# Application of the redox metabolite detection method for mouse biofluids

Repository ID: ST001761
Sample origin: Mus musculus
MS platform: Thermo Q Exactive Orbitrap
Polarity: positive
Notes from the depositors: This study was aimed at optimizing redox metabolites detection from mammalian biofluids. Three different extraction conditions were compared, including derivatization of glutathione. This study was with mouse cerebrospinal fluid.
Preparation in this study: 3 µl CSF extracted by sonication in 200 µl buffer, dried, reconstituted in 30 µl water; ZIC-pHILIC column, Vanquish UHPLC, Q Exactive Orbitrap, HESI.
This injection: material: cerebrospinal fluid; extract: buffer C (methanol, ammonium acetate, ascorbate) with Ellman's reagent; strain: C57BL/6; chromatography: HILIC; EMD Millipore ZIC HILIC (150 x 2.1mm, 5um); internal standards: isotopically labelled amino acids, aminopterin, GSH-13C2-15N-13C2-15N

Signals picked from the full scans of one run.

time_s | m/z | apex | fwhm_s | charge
166 | 388.972 | 2.9e4 | 6 | -
166 | 220.182 | 2.6e4 | 23 | -
166 | 685.615 | 2.5e4 | 37 | -
166 | 185.117 | 2.3e4 | 18 | -
168 | 656.581 | 5.8e4 | 61 | -
168 | 823.755 | 4.2e4 | 66 | -
168 | 136.076 | 3.6e4 | 21 | -
168 | 159.157 | 3.2e4 | 18 | -
168 | 280.175 | 2.7e4 | 23 | -
169 | 284.934 | 6.7e4 | 29 | -
169 | 339.263 | 6.0e4 | 70 | -
169 | 518.431 | 5.2e4 | 95 | -
169 | 808.736 | 4.9e4 | 77 | 1
169 | 140.118 | 4.7e4 | 40 | -
169 | 313.102 | 3.5e4 | 9 | -
169 | 184.133 | 3.4e4 | 33 | -
169 | 308.279 | 3.0e4 | 30 | -
169 | 752.513 | 2.8e4 | 11 | -
169 | 766.688 | 2.4e4 | 8 | -
169 | 322.258 | 2.2e4 | 14 | -
171 | 309.217 | 6.5e4 | 23 | -
171 | 794.720 | 5.5e4 | 57 | -
171 | 344.996 | 4.7e4 | 48 | -
171 | 364.136 | 3.8e4 | 48 | -
171 | 530.905 | 3.1e4 | 15 | -
171 | 237.169 | 2.6e4 | 42 | -
171 | 310.221 | 2.5e4 | 23 | -
172 | 116.016 | 7.8e4 | 12 | -
172 | 130.086 | 7.5e4 | 15 | -
172 | 133.086 | 6.0e4 | 32 | -
172 | 165.048 | 4.6e4 | 15 | -
172 | 760.900 | 4.5e4 | 14 | -
172 | 838.781 | 4.5e4 | 45 | -
172 | 156.102 | 3.9e4 | 15 | -
172 | 533.386 | 3.5e4 | 39 | -
172 | 355.980 | 3.1e4 | 17 | -
172 | 139.075 | 2.9e4 | 24 | -
172 | 203.183 | 2.8e4 | 24 | -
172 | 122.096 | 2.6e4 | 21 | -
172 | 169.086 | 2.5e4 | 17 | -
172 | 131.085 | 2.2e4 | 14 | -
174 | 408.272 | 8.7e4 | 42 | -
174 | 435.300 | 6.3e4 | 75 | -
174 | 900.799 | 6.1e4 | 61 | -
174 | 852.796 | 5.3e4 | 61 | -
174 | 228.048 | 4.6e4 | 15 | -
174 | 862.782 | 4.5e4 | 43 | 1
174 | 712.643 | 4.5e4 | 49 | -
174 | 837.770 | 3.7e4 | 51 | -
174 | 933.862 | 3.4e4 | 21 | -
174 | 225.196 | 3.1e4 | 17 | -
174 | 198.112 | 2.9e4 | 46 | -
174 | 404.235 | 2.9e4 | 15 | -
175 | 206.138 | 8.5e4 | 17 | -
175 | 190.144 | 3.5e4 | 11 | -
175 | 110.024 | 3.4e4 | 12 | -
175 | 493.408 | 3.4e4 | 42 | -
175 | 405.299 | 2.3e4 | 11 | -
177 | 740.674 | 3.3e4 | 25 | -
177 | 122.060 | 3.0e4 | 33 | -
178 | 206.066 | 8.9e4 | 18 | -
178 | 145.985 | 4.0e4 | 18 | -
178 | 154.086 | 3.7e4 | 36 | -
178 | 535.265 | 3.4e4 | 24 | -
178 | 621.438 | 3.2e4 | 14 | -
178 | 795.724 | 3.1e4 | 18 | -
178 | 846.751 | 2.8e4 | 20 | -
178 | 880.825 | 2.6e4 | 17 | -
180 | 417.039 | 6.6e4 | 21 | -
180 | 227.066 | 6.0e4 | 14 | -
180 | 111.055 | 4.4e4 | 23 | -
180 | 233.915 | 4.3e4 | 12 | -
180 | 299.087 | 4.2e4 | 14 | -
180 | 116.070 | 3.4e4 | 15 | -
180 | 601.522 | 3.2e4 | 57 | -
180 | 172.141 | 3.2e4 | 21 | -
180 | 378.357 | 2.5e4 | 14 | -
181 | 573.491 | 9.0e4 | 72 | -
181 | 118.086 | 4.4e4 | 25 | -
181 | 181.122 | 2.6e4 | 12 | -
183 | 415.042 | 1.1e5 | 24 | -
183 | 265.070 | 9.2e4 | 16 | -
183 | 214.984 | 4.9e4 | 47 | -
183 | 103.955 | 4.4e4 | 16 | -
183 | 235.912 | 4.3e4 | 9 | -
183 | 825.770 | 2.9e4 | 34 | -
183 | 766.689 | 2.5e4 | 12 | -
184 | 822.752 | 8.2e4 | 79 | -
184 | 600.519 | 8.0e4 | 64 | -
184 | 411.953 | 5.6e4 | 10 | -
184 | 471.104 | 4.8e4 | 25 | -
184 | 360.977 | 4.2e4 | 22 | -
184 | 149.013 | 4.0e4 | 13 | -
184 | 358.200 | 3.6e4 | 25 | -
184 | 865.801 | 3.0e4 | 25 | -
184 | 173.153 | 2.8e4 | 19 | -
184 | 657.584 | 2.5e4 | 20 | -
186 | 358.979 | 5.7e4 | 36 | -
186 | 169.170 | 5.6e4 | 89 | -
186 | 520.436 | 4.8e4 | 52 | -
186 | 834.752 | 3.4e4 | 73 | -
186 | 907.847 | 3.3e4 | 30 | -
186 | 150.112 | 3.1e4 | 25 | -
186 | 121.966 | 3.1e4 | 13 | -
186 | 153.127 | 3.0e4 | 21 | -
186 | 252.122 | 2.3e4 | 10 | -
186 | 144.102 | 2.2e4 | 24 | -
187 | 127.050 | 1.2e5 | 16 | -
187 | 137.071 | 1.1e5 | 18 | -
187 | 166.097 | 8.5e4 | 24 | -
187 | 334.337 | 4.5e4 | 43 | -
187 | 295.201 | 4.2e4 | 23 | -
187 | 242.284 | 2.8e4 | 28 | -
187 | 275.257 | 2.7e4 | 13 | -
187 | 75.093 | 2.7e4 | 15 | -
187 | 211.071 | 2.6e4 | 13 | -
187 | 140.070 | 2.4e4 | 6 | -
187 | 197.153 | 2.4e4 | 13 | -
189 | 498.879 | 1.4e5 | 19 | 1
189 | 79.021 | 3.8e4 | 21 | -
189 | 182.165 | 3.5e4 | 10 | -
189 | 200.055 | 3.2e4 | 12 | -
189 | 792.704 | 3.1e4 | 42 | -
189 | 193.122 | 3.0e4 | 19 | -
189 | 183.101 | 2.9e4 | 46 | -
189 | 247.226 | 2.9e4 | 12 | -
189 | 140.107 | 2.9e4 | 18 | -
189 | 464.144 | 2.9e4 | 7 | -
189 | 214.253 | 2.8e4 | 34 | -
189 | 186.185 | 2.8e4 | 28 | -
189 | 144.065 | 2.7e4 | 16 | -
189 | 168.138 | 2.4e4 | 34 | -
190 | 124.052 | 4.3e4 | 10 | -
190 | 143.039 | 2.4e4 | 10 | -
192 | 170.117 | 1.2e5 | 19 | -
192 | 279.206 | 5.8e4 | 30 | -
192 | 372.065 | 5.6e4 | 61 | -
192 | 942.818 | 4.0e4 | 12 | -
192 | 580.322 | 3.5e4 | 52 | -
192 | 309.226 | 3.5e4 | 30 | -
192 | 90.091 | 2.8e4 | 16 | -
192 | 926.818 | 2.1e4 | 12 | -
193 | 472.915 | 1.4e5 | 19 | 1
193 | 455.178 | 7.6e4 | 27 | -
193 | 265.190 | 7.5e4 | 19 | -
193 | 188.128 | 6.4e4 | 16 | -
193 | 932.825 | 5.5e4 | 9 | -
193 | 488.300 | 4.7e4 | 70 | -
193 | 153.091 | 4.5e4 | 89 | -
193 | 233.174 | 3.9e4 | 71 | -
193 | 533.387 | 3.9e4 | 41 | -
193 | 202.107 | 3.7e4 | 16 | -
193 | 251.175 | 3.6e4 | 27 | -
193 | 139.018 | 2.9e4 | 34 | -
195 | 150.058 | 3.6e4 | 10 | -
195 | 500.875 | 3.4e4 | 15 | -
195 | 226.097 | 2.7e4 | 15 | -
195 | 150.128 | 2.1e4 | 12 | -
196 | 136.039 | 7.7e4 | 13 | -
198 | 628.549 | 5.1e4 | 86 | -
198 | 268.175 | 4.8e4 | 16 | -
198 | 240.086 | 4.7e4 | 34 | -
198 | 916.831 | 4.6e4 | 9 | -
198 | 157.069 | 4.3e4 | 64 | -
198 | 481.941 | 4.0e4 | 28 | -
198 | 159.157 | 3.5e4 | 30 | -
198 | 174.992 | 3.4e4 | 43 | -
198 | 370.431 | 3.2e4 | 27 | -
198 | 143.154 | 2.9e4 | 24 | -
198 | 205.137 | 2.9e4 | 30 | -
199 | 492.404 | 8.9e4 | 72 | -
199 | 86.060 | 4.9e4 | 52 | -
199 | 136.062 | 4.3e4 | 88 | -
199 | 190.050 | 4.0e4 | 73 | -
199 | 157.049 | 3.8e4 | 28 | -
199 | 476.321 | 3.8e4 | 76 | -
199 | 614.482 | 3.8e4 | 45 | -
199 | 284.330 | 3.8e4 | 82 | -
199 | 203.183 | 3.5e4 | 16 | -
199 | 124.112 | 3.5e4 | 54 | -
199 | 199.107 | 2.9e4 | 16 | -
199 | 99.055 | 2.8e4 | 12 | -
199 | 490.400 | 2.5e4 | 9 | -
199 | 115.123 | 2.4e4 | 18 | -
201 | 480.948 | 9.2e4 | 31 | -
201 | 662.020 | 5.1e4 | 16 | -
201 | 220.177 | 3.8e4 | 187 | -
201 | 212.164 | 2.9e4 | 10 | -
201 | 169.133 | 2.6e4 | 7 | -
202 | 246.169 | 3.6e4 | 15 | -
204 | 905.891 | 7.3e4 | 15 | -
204 | 128.070 | 7.0e4 | 16 | -
204 | 469.907 | 5.2e4 | 18 | -
204 | 250.093 | 4.8e4 | 13 | -
204 | 173.153 | 3.7e4 | 16 | -
204 | 507.924 | 3.7e4 | 9 | -
204 | 534.011 | 3.3e4 | 18 | -
204 | 491.946 | 2.9e4 | 13 | -
204 | 405.299 | 2.7e4 | 18 | -
205 | 502.039 | 1.3e5 | 19 | -
205 | 313.102 | 1.1e5 | 15 | -
205 | 446.028 | 1.0e5 | 29 | -
205 | 141.066 | 1.0e5 | 18 | -
205 | 894.848 | 1.0e5 | 13 | 1
205 | 444.331 | 6.5e4 | 94 | -
205 | 380.240 | 6.4e4 | 78 | -
205 | 528.910 | 5.6e4 | 19 | -
205 | 97.653 | 5.4e4 | 15 | -
205 | 478.000 | 4.9e4 | 12 | -
205 | 461.024 | 4.0e4 | 12 | -
205 | 234.134 | 3.7e4 | 18 | -
205 | 343.004 | 3.5e4 | 15 | -
205 | 211.169 | 3.3e4 | 142 | -
205 | 164.067 | 3.0e4 | 18 | -
205 | 109.101 | 2.9e4 | 9 | -
205 | 198.112 | 2.9e4 | 15 | -
205 | 685.202 | 2.7e4 | 6 | -
205 | 237.169 | 2.7e4 | 16 | -
205 | 127.075 | 2.7e4 | 19 | -
207 | 178.122 | 9.3e4 | 79 | -
207 | 116.070 | 5.9e4 | 16 | -
207 | 425.287 | 5.5e4 | 15 | -
207 | 868.884 | 5.2e4 | 10 | -
207 | 97.651 | 4.4e4 | 16 | -
207 | 472.339 | 4.1e4 | 86 | -
207 | 270.315 | 4.0e4 | 37 | -
207 | 214.252 | 3.6e4 | 41 | -
207 | 305.302 | 3.4e4 | 95 | -
207 | 252.122 | 3.4e4 | 40 | -
207 | 118.068 | 3.3e4 | 28 | -
207 | 278.268 | 3.2e4 | 15 | -
207 | 193.122 | 3.0e4 | 19 | -
207 | 170.092 | 2.7e4 | 16 | -
207 | 172.141 | 2.6e4 | 12 | -
207 | 225.196 | 2.6e4 | 16 | -
207 | 143.154 | 2.5e4 | 12 | -
208 | 449.980 | 1.4e5 | 22 | -
208 | 446.228 | 8.0e4 | 31 | -
208 | 415.967 | 7.1e4 | 25 | -
208 | 312.167 | 6.5e4 | 83 | -
208 | 445.734 | 5.1e4 | 31 | -
208 | 422.976 | 5.0e4 | 32 | -
208 | 533.017 | 4.0e4 | 31 | -
208 | 171.185 | 3.8e4 | 49 | -
208 | 362.211 | 3.6e4 | 57 | -
208 | 372.318 | 2.5e4 | 34 | -
210 | 181.122 | 2.9e4 | 19 | -
210 | 217.107 | 2.6e4 | 26 | -
210 | 90.091 | 2.4e4 | 7 | -
211 | 877.914 | 4.1e4 | 16 | -
211 | 454.924 | 3.9e4 | 15 | -
213 | 404.235 | 3.9e4 | 129 | -
213 | 354.123 | 3.8e4 | 28 | -
213 | 442.912 | 3.3e4 | 27 | -
213 | 79.021 | 3.1e4 | 9 | -
213 | 361.221 | 2.9e4 | 57 | -
213 | 139.075 | 2.8e4 | 19 | -
214 | 111.493 | 9.0e4 | 34 | -
214 | 281.185 | 6.7e4 | 50 | -
214 | 570.456 | 6.1e4 | 42 | -
214 | 408.367 | 5.5e4 | 85 | -
214 | 447.940 | 5.5e4 | 22 | -
214 | 836.912 | 4.4e4 | 13 | -
214 | 355.284 | 4.2e4 | 123 | -
214 | 440.943 | 4.1e4 | 9 | -
214 | 253.179 | 3.9e4 | 158 | -
214 | 901.801 | 3.8e4 | 23 | -
214 | 155.118 | 3.2e4 | 12 | -
214 | 810.750 | 3.0e4 | 28 | -
214 | 448.348 | 2.9e4 | 42 | -
214 | 168.138 | 2.7e4 | 18 | -
214 | 797.740 | 2.5e4 | 12 | -
214 | 445.120 | 2.4e4 | 9 | -
214 | 336.104 | 2.3e4 | 22 | -
215 | 179.064 | 4.1e4 | 333 | -
215 | 100.039 | 3.8e4 | 16 | -
215 | 400.254 | 3.8e4 | 99 | -
215 | 373.015 | 3.7e4 | 35 | -
215 | 226.097 | 3.0e4 | 16 | -
215 | 187.107 | 2.9e4 | 13 | -
215 | 118.065 | 2.4e4 | 21 | -
215 | 426.210 | 2.1e4 | 10 | -
217 | 397.086 | 4.7e4 | 19 | -
217 | 226.074 | 4.5e4 | 26 | -
217 | 410.187 | 3.3e4 | 28 | -
217 | 111.117 | 3.3e4 | 56 | -
217 | 272.076 | 3.1e4 | 7 | -
217 | 300.201 | 3.1e4 | 10 | -
217 | 125.096 | 2.8e4 | 16 | -
218 | 445.718 | 5.4e4 | 22 | -
218 | 118.086 | 2.7e4 | 12 | -
220 | 286.102 | 1.2e5 | 18 | -
220 | 841.947 | 1.1e5 | 23 | -
220 | 326.377 | 4.2e4 | 77 | -
220 | 197.128 | 3.8e4 | 22 | -
220 | 203.183 | 3.6e4 | 47 | -
220 | 432.236 | 3.0e4 | 32 | -
220 | 178.986 | 2.9e4 | 25 | -
220 | 186.149 | 2.6e4 | 15 | -
220 | 383.994 | 2.6e4 | 7 | -
221 | 403.304 | 7.3e4 | 211 | -
221 | 112.050 | 4.6e4 | 18 | -
221 | 113.034 | 4.5e4 | 16 | -
221 | 186.089 | 3.9e4 | 15 | -
221 | 195.076 | 3.5e4 | 54 | -
221 | 422.383 | 3.4e4 | 13 | -
221 | 115.075 | 3.3e4 | 94 | -
223 | 211.088 | 2.4e4 | 13 | -
223 | 91.054 | 2.3e4 | 19 | -
224 | 842.950 | 4.8e4 | 20 | -
224 | 235.007 | 3.2e4 | 12 | -
224 | 425.362 | 2.9e4 | 13 | -
224 | 369.351 | 2.9e4 | 34 | -
224 | 116.016 | 2.4e4 | 10 | -
226 | 302.050 | 3.2e4 | 15 | -
227 | 621.437 | 3.3e4 | 10 | -
227 | 241.154 | 3.2e4 | 28 | -
227 | 123.080 | 3.0e4 | 15 | -
227 | 337.142 | 2.1e4 | 19 | -
227 | 344.226 | 1.9e4 | 12 | -
229 | 109.076 | 5.8e4 | 19 | -
229 | 588.445 | 5.0e4 | 116 | -
229 | 185.153 | 3.3e4 | 26 | -
229 | 122.060 | 3.1e4 | 50 | -
229 | 309.226 | 2.8e4 | 38 | -
229 | 142.086 | 2.7e4 | 88 | -
230 | 232.154 | 3.7e4 | 19 | -
230 | 183.101 | 3.0e4 | 54 | -
230 | 180.159 | 2.7e4 | 19 | -
230 | 194.154 | 2.0e4 | 16 | -
232 | 399.346 | 7.9e4 | 103 | -
232 | 169.061 | 3.7e4 | 32 | -
232 | 314.146 | 2.6e4 | 9 | -
232 | 172.141 | 2.5e4 | 15 | -
232 | 258.060 | 2.2e4 | 18 | -
233 | 131.034 | 3.9e4 | 16 | -
233 | 708.486 | 3.4e4 | 31 | -
233 | 173.153 | 2.8e4 | 37 | -
233 | 151.086 | 2.6e4 | 28 | -
233 | 168.065 | 2.5e4 | 16 | -
233 | 118.065 | 1.9e4 | 12 | -
234 | 118.122 | 1.4e5 | 19 | -
234 | 169.122 | 4.5e4 | 102 | -
234 | 99.055 | 3.3e4 | 31 | -
236 | 213.087 | 5.6e4 | 39 | -
236 | 759.219 | 3.3e4 | 44 | -
236 | 186.148 | 3.1e4 | 34 | -
236 | 175.112 | 2.9e4 | 23 | -
237 | 240.078 | 2.3e4 | 18 | -
239 | 171.076 | 9.1e4 | 22 | -
239 | 493.978 | 4.0e4 | 9 | -
239 | 223.063 | 3.4e4 | 64 | -
239 | 168.138 | 2.6e4 | 45 | -
239 | 170.117 | 2.0e4 | 26 | -
239 | 221.138 | 1.8e4 | 12 | -
240 | 414.232 | 1.1e5 | 19 | -
240 | 259.081 | 3.3e4 | 34 | -
240 | 308.279 | 3.2e4 | 51 | -
240 | 173.118 | 2.9e4 | 29 | -
240 | 533.388 | 2.7e4 | 13 | -
240 | 236.059 | 2.4e4 | 19 | -
240 | 118.086 | 2.3e4 | 19 | -
240 | 158.117 | 2.0e4 | 16 | -
242 | 869.941 | 4.5e4 | 39 | -
242 | 329.159 | 3.1e4 | 26 | -
242 | 445.033 | 2.8e4 | 7 | -
242 | 231.097 | 2.7e4 | 16 | -
242 | 326.146 | 2.5e4 | 22 | -
242 | 169.086 | 2.1e4 | 16 | -
243 | 413.785 | 8.7e4 | 15 | -
243 | 206.066 | 3.3e4 | 39 | -
243 | 284.294 | 2.9e4 | 19 | -
243 | 111.055 | 2.8e4 | 28 | -
243 | 621.438 | 2.8e4 | 7 | -
243 | 140.118 | 1.9e4 | 18 | -
245 | 319.283 | 3.3e4 | 32 | -
245 | 157.122 | 2.4e4 | 13 | -
246 | 180.086 | 1.4e5 | 45 | -
246 | 444.031 | 1.3e5 | 44 | -
246 | 343.113 | 9.4e4 | 26 | -
246 | 492.985 | 5.4e4 | 66 | -
246 | 685.201 | 3.3e4 | 20 | -
246 | 212.055 | 3.1e4 | 20 | -
246 | 154.086 | 2.2e4 | 16 | -
248 | 414.092 | 4.8e4 | 13 | -
248 | 232.081 | 4.3e4 | 22 | -
248 | 332.005 | 2.7e4 | 45 | -
248 | 91.054 | 2.2e4 | 19 | -
248 | 122.096 | 2.2e4 | 35 | -
248 | 191.128 | 2.1e4 | 18 | -
248 | 169.133 | 2.0e4 | 19 | -
249 | 268.103 | 7.9e4 | 38 | -
249 | 188.129 | 2.3e4 | 28 | -
249 | 268.190 | 2.2e4 | 13 | -
249 | 277.179 | 2.1e4 | 9 | -
251 | 154.050 | 7.3e4 | 20 | -
251 | 354.284 | 4.4e4 | 92 | -
251 | 257.112 | 2.7e4 | 16 | -
251 | 196.126 | 2.3e4 | 9 | -
251 | 174.040 | 2.1e4 | 26 | -
